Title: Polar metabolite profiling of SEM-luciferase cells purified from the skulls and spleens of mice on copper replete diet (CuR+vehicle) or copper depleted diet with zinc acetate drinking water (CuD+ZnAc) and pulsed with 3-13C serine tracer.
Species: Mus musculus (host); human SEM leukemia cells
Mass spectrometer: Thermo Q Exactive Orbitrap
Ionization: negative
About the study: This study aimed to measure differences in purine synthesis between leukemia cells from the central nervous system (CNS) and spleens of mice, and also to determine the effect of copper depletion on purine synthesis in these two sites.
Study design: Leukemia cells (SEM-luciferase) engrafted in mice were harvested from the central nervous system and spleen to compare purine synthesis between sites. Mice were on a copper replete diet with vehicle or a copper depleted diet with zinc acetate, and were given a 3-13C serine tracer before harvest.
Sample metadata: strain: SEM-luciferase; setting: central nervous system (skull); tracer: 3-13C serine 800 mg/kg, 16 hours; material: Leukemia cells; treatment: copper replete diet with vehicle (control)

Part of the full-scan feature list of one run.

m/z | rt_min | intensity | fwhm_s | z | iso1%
165.067 | 2.22 | 2.9e5 | 8 | - | -
132.057 | 2.24 | 4.1e6 | 6 | - | -
145.052 | 2.24 | 3.3e6 | 7 | - | -
163.063 | 2.24 | 3.2e6 | 7 | - | -
129.056 | 2.24 | 3.1e6 | 15 | 1 | 10
121.052 | 2.24 | 2.8e6 | 8 | - | -
171.068 | 2.24 | 2.2e6 | 8 | - | -
148.052 | 2.24 | 2.1e6 | 6 | - | -
133.052 | 2.24 | 1.9e6 | 7 | - | -
122.036 | 2.24 | 1.9e6 | 9 | - | -
134.036 | 2.24 | 1.9e6 | 6 | - | -
157.052 | 2.24 | 1.9e6 | 9 | - | -
229.987 | 2.24 | 1.7e6 | 8 | - | -
118.041 | 2.24 | 1.4e6 | 6 | - | -
162.961 | 2.24 | 1.3e6 | 15 | - | -
130.041 | 2.24 | 1.3e6 | 9 | - | -
207.013 | 2.24 | 1.1e6 | 20 | - | -
136.052 | 2.24 | 1.1e6 | 7 | - | -
120.057 | 2.24 | 1.1e6 | 6 | - | -
153.023 | 2.24 | 1.0e6 | 9 | - | -
189.079 | 2.24 | 9.9e5 | 8 | - | -
172.958 | 2.24 | 9.2e5 | 9 | - | -
121.041 | 2.24 | 8.6e5 | 8 | - | -
187.063 | 2.24 | 7.0e5 | 7 | - | -
124.052 | 2.24 | 6.8e5 | 10 | - | -
119.025 | 2.24 | 6.7e5 | 9 | - | -
201.078 | 2.24 | 6.0e5 | 14 | - | -
108.021 | 2.24 | 5.8e5 | 8 | - | -
105.046 | 2.24 | 5.3e5 | 9 | - | -
133.041 | 2.24 | 4.5e5 | 8 | - | -
200.003 | 2.24 | 4.3e5 | 10 | - | -
185.028 | 2.24 | 3.5e5 | 6 | - | -
261.135 | 2.24 | 3.2e5 | 9 | - | -
183.067 | 2.24 | 3.0e5 | 13 | - | -
182.038 | 2.24 | 3.0e5 | 20 | - | -
149.036 | 2.24 | 2.9e5 | 15 | - | -
215.093 | 2.24 | 2.8e5 | 15 | - | -
236.003 | 2.26 | 3.0e6 | 10 | - | -
277.030 | 2.26 | 2.7e6 | 11 | - | -
138.002 | 2.26 | 4.7e5 | 18 | - | -
149.994 | 2.26 | 4.4e5 | 9 | - | -
623.983 | 2.26 | 4.2e5 | 8 | - | -
169.088 | 2.26 | 3.8e5 | 36 | - | -
155.072 | 2.26 | 3.4e5 | 26 | - | -
197.013 | 2.28 | 3.2e6 | 9 | - | -
192.013 | 2.28 | 3.1e6 | 11 | - | -
503.983 | 2.28 | 2.9e6 | 11 | 1 | 16
279.993 | 2.28 | 1.5e6 | 9 | - | -
178.984 | 2.28 | 1.3e6 | 11 | - | -
199.010 | 2.28 | 1.1e6 | 8 | - | -
125.988 | 2.28 | 7.9e5 | 10 | - | -
423.968 | 2.28 | 7.5e5 | 9 | - | -
127.985 | 2.28 | 4.6e5 | 6 | - | -
425.964 | 2.28 | 3.1e5 | 8 | - | -
128.993 | 2.30 | 1.5e6 | 9 | - | -
122.025 | 2.30 | 5.2e5 | 47 | - | -
176.036 | 2.30 | 4.6e5 | 9 | - | -
193.992 | 2.30 | 3.7e5 | 23 | - | -
237.052 | 2.30 | 3.0e5 | 7 | - | -
794.556 | 2.31 | 4.4e5 | 29 | - | -
179.072 | 2.31 | 3.6e5 | 22 | - | -
137.061 | 2.31 | 3.5e5 | 18 | - | -
812.548 | 2.31 | 2.1e5 | 8 | - | -
105.022 | 2.33 | 6.8e5 | 11 | - | -
312.997 | 2.33 | 6.2e5 | 13 | - | -
172.099 | 2.33 | 5.5e5 | 33 | - | -
273.986 | 2.33 | 3.4e5 | 7 | - | -
138.942 | 2.33 | 2.1e5 | 8 | - | -
166.015 | 2.33 | 2.0e5 | 9 | - | -
192.067 | 2.35 | 8.4e5 | 13 | - | -
468.955 | 2.35 | 7.3e5 | 24 | - | -
465.110 | 2.35 | 4.6e5 | 20 | - | -
135.046 | 2.35 | 4.2e5 | 44 | - | -
348.979 | 2.35 | 3.5e5 | 8 | - | -
787.539 | 2.35 | 2.7e5 | 11 | - | -
185.083 | 2.37 | 7.6e5 | 18 | - | -
165.056 | 2.37 | 4.1e5 | 10 | - | -
768.554 | 2.37 | 3.0e5 | 21 | - | -
364.062 | 2.37 | 3.0e5 | 6 | - | -
137.025 | 2.39 | 1.1e6 | 15 | - | -
105.022 | 2.39 | 8.9e5 | 6 | - | -
381.983 | 2.39 | 4.0e5 | 13 | - | -
856.613 | 2.39 | 2.9e5 | 14 | - | -
136.041 | 2.39 | 2.9e5 | 25 | - | -
123.011 | 2.39 | 2.5e5 | 16 | - | -
124.994 | 2.41 | 2.2e6 | 18 | - | -
143.072 | 2.41 | 6.3e5 | 18 | - | -
148.988 | 2.41 | 5.0e5 | 18 | - | -
327.192 | 2.41 | 4.0e5 | 119 | - | -
336.022 | 2.41 | 3.5e5 | 13 | - | -
194.083 | 2.41 | 3.0e5 | 9 | - | -
673.486 | 2.41 | 2.8e5 | 13 | - | -
375.183 | 2.41 | 2.8e5 | 13 | - | -
185.987 | 2.41 | 2.6e5 | 13 | - | -
389.987 | 2.41 | 2.2e5 | 9 | - | -
224.978 | 2.43 | 3.4e6 | 37 | - | -
241.120 | 2.43 | 1.8e6 | 14 | - | -
172.958 | 2.43 | 1.3e6 | 5 | - | -
407.003 | 2.43 | 1.2e6 | 15 | - | -
131.072 | 2.43 | 1.1e6 | 18 | - | -
